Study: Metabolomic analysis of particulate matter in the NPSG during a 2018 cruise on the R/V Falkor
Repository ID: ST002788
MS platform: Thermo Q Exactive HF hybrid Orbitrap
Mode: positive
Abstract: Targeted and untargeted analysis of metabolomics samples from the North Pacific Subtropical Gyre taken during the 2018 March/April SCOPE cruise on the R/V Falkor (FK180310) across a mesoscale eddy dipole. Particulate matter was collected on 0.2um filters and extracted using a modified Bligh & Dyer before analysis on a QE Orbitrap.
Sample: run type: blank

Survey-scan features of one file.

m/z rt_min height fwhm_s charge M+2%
262.985 14.40 5.9e4 38 - -
165.064 14.40 5.6e4 26 - -
278.211 14.40 4.9e4 29 - -
85.077 14.40 4.5e4 4 - -
212.128 14.40 4.3e4 87 - -
260.952 14.40 4.1e4 17 - -
167.107 14.42 1.2e5 479 - -
206.990 14.42 7.5e4 47 - -
218.139 14.42 5.1e4 123 - -
499.824 14.42 4.8e4 46 - -
305.978 14.42 3.6e4 4 - -
226.976 14.43 5.5e4 40 - -
167.071 14.43 5.1e4 26 - -
229.107 14.43 3.9e4 18 - -
324.931 14.43 3.6e4 8 - -
260.988 14.45 1.5e5 50 1 -
299.981 14.45 1.1e5 54 - -
327.993 14.45 7.3e4 50 - -
308.170 14.45 6.6e4 178 - -
269.138 14.45 5.9e4 37 - -
192.138 14.45 5.1e4 53 - -
167.154 14.45 4.1e4 12 - -
136.112 14.45 3.7e4 104 - -
392.287 14.46 5.2e4 114 - -
136.076 14.46 3.8e4 63 - -
224.979 14.48 2.8e5 42 - -
350.964 14.48 9.1e4 38 - -
286.967 14.48 8.5e4 34 - -
211.096 14.48 6.4e4 56 - -
306.191 14.48 6.3e4 224 - -
209.154 14.48 4.0e4 10 - -
222.968 14.48 3.5e4 12 - -
304.977 14.49 1.2e5 52 - -
213.148 14.49 6.2e4 158 - -
121.065 14.49 4.1e4 203 - -
219.174 14.49 3.6e4 9 - -
246.134 14.51 3.4e4 6 - -
348.967 14.53 2.9e5 48 - -
232.154 14.53 5.4e4 60 - -
302.196 14.53 3.9e4 10 - -
225.148 14.54 3.2e4 30 - -
153.074 14.54 3.2e4 48 - -
96.081 14.56 5.1e4 220 - -
146.081 14.56 4.8e4 32 - -
249.185 14.56 4.0e4 9 - -
332.207 14.56 3.3e4 17 - -
127.112 14.56 3.2e4 14 - -
234.134 14.57 1.1e5 333 - -
195.138 14.57 9.8e4 274 - -
215.128 14.57 9.8e4 414 - -
169.050 14.57 9.5e4 95 - -
170.118 14.57 9.1e4 378 - -
349.968 14.57 8.9e4 39 - -
170.089 14.57 6.4e4 74 - -
173.081 14.57 5.5e4 29 - -
376.233 14.57 4.8e4 45 - -
128.071 14.57 4.7e4 256 - -
143.070 14.57 4.5e4 163 - -
83.050 14.57 3.3e4 9 - -
115.076 14.59 2.2e5 555 - -
179.107 14.59 1.4e5 418 - -
181.122 14.59 1.3e5 477 - -
280.263 14.59 1.3e5 111 - -
269.035 14.59 9.5e4 306 - -
310.310 14.59 9.2e4 76 - -
195.102 14.59 7.9e4 88 - -
201.112 14.59 7.2e4 318 - -
276.181 14.59 5.9e4 61 - -
201.963 14.59 4.9e4 33 - -
135.117 14.59 4.7e4 128 - -
133.101 14.59 4.6e4 216 - -
285.030 14.59 4.6e4 26 - -
241.155 14.59 4.4e4 202 - -
306.975 14.59 4.0e4 19 - -
320.170 14.59 3.8e4 12 - -
222.149 14.59 3.8e4 18 - -
143.107 14.59 3.2e4 5 - -
115.087 14.60 5.7e4 86 - -
246.170 14.60 5.4e4 140 - -
301.164 14.60 5.0e4 89 - -
167.154 14.60 4.2e4 37 - -
244.191 14.60 3.8e4 31 - -
311.185 14.60 3.5e4 5 - -
247.166 14.60 3.4e4 18 - -
151.123 14.62 4.3e4 12 - -
150.027 14.62 3.5e4 12 - -
100.040 14.62 3.3e4 8 - -
111.067 14.63 4.6e4 167 - -
169.134 14.63 4.1e4 169 - -
167.067 14.65 8.1e4 66 - -
234.185 14.65 4.3e4 10 - -
142.048 14.65 4.2e4 53 - -
96.045 14.66 6.1e4 112 - -
224.037 14.66 5.2e4 138 - -
187.144 14.66 3.7e4 15 - -
96.056 14.68 4.0e4 11 - -
73.065 14.68 3.4e4 17 - -
202.180 14.68 3.2e4 56 - -
344.916 14.71 3.7e4 11 - -
142.123 14.71 3.5e4 6 - -
241.943 14.73 5.3e4 41 - -
150.091 14.73 4.2e4 111 - -
442.883 14.73 3.7e4 13 - -
468.904 14.74 5.6e4 30 - -
450.947 14.74 3.5e4 26 - -
290.269 14.74 3.3e4 13 - -
140.082 14.76 4.7e4 30 - -
140.067 14.76 3.3e4 17 - -
140.021 14.77 1.1e5 313 - -
166.071 14.79 1.1e5 91 - -
341.994 14.79 4.7e4 37 - -
106.038 14.79 3.6e4 42 - -
122.689 14.79 3.5e4 16 - -
117.102 14.79 3.4e4 13 - -
112.062 14.79 3.4e4 6 - -
138.028 14.80 5.5e4 93 - -
112.087 14.80 3.5e4 17 - -
357.971 14.82 3.2e4 13 - -
152.107 14.82 3.2e4 61 - -
112.084 14.82 3.1e4 12 - -
282.969 14.83 5.6e4 49 - -
64.016 14.83 3.4e4 18 - -
207.073 14.83 3.3e4 16 - -
113.096 14.83 3.1e4 12 - -
185.026 14.85 5.1e4 242 - -
98.097 14.85 3.4e4 10 - -
149.082 14.85 3.2e4 8 - -
143.011 14.86 6.9e4 107 - -
195.025 14.89 1.3e5 32 - -
167.047 14.89 1.3e5 158 - -
95.049 14.91 7.6e4 19 - -
324.202 14.91 5.5e4 201 - -
72.045 14.91 3.5e4 15 - -
203.091 14.91 3.4e4 18 - -
269.175 14.91 3.4e4 35 - -
302.196 14.91 3.2e4 11 - -
135.102 14.94 3.6e4 121 - -
245.138 14.94 3.3e4 108 - -
380.228 14.96 6.2e4 220 - -
244.154 14.96 4.9e4 95 - -
332.206 14.96 3.4e4 32 - -
302.160 14.96 3.3e4 17 - -
290.196 15.00 3.5e4 33 - -
88.051 15.02 4.4e4 242 - -
132.066 15.02 3.7e4 33 - -
151.123 15.02 3.7e4 41 - -
116.953 15.02 3.4e4 6 - -
244.191 15.02 3.2e4 8 - -
397.971 15.02 3.2e4 6 - -
201.039 15.03 1.1e5 269 - -
179.997 15.03 3.7e4 16 - -
139.087 15.03 3.1e4 6 - -
222.149 15.06 3.7e4 30 - -
149.132 15.06 3.1e4 6 - -
122.689 15.08 4.0e4 35 - -
123.393 15.08 3.6e4 54 - -
137.060 15.08 3.3e4 106 - -
126.035 15.09 4.1e4 97 - -
346.222 15.09 3.2e4 11 - -
313.143 15.11 5.2e4 50 - -
212.074 15.11 3.3e4 29 - -
249.185 15.11 3.1e4 59 - -
133.097 15.13 6.1e4 20 - -
85.065 15.13 3.8e4 109 - -
397.971 15.13 3.2e4 29 - -
226.021 15.17 1.5e5 288 - -
192.954 15.17 3.3e4 21 - -
202.107 15.17 3.3e4 13 - -
191.957 15.19 3.2e4 15 - -
143.067 15.22 4.1e4 120 - -
179.997 15.22 3.5e4 11 - -
247.166 15.23 3.5e4 51 - -
99.041 15.26 4.3e4 298 - -
382.243 15.26 3.2e4 22 - -
146.081 15.28 4.9e4 154 - -
163.133 15.28 4.1e4 252 - -
200.042 15.30 9.4e4 264 - -
199.006 15.33 9.1e4 264 - -
270.011 15.33 8.5e4 234 - -
112.062 15.33 5.6e4 17 - -
437.997 15.33 4.2e4 143 - -
95.050 15.34 8.6e4 33 - -
273.133 15.34 3.8e4 19 - -
346.222 15.36 3.2e4 20 - -
71.030 15.37 3.4e4 18 - -
212.074 15.39 4.8e4 28 - -
258.134 15.39 3.8e4 86 - -
83.050 15.39 3.4e4 57 - -
178.123 15.40 3.3e4 22 - -
227.018 15.42 1.9e5 251 - -
132.066 15.42 3.5e4 51 - -
184.029 15.43 9.1e4 134 - -
235.913 15.43 6.5e4 342 - -
251.128 15.43 3.1e4 18 - -
112.051 15.45 5.4e4 99 - -
117.989 15.45 3.3e4 22 - -
203.092 15.45 3.1e4 9 - -
269.010 15.46 2.7e5 291 - -
155.107 15.46 1.4e5 561 - -
97.040 15.46 5.0e4 21 - -
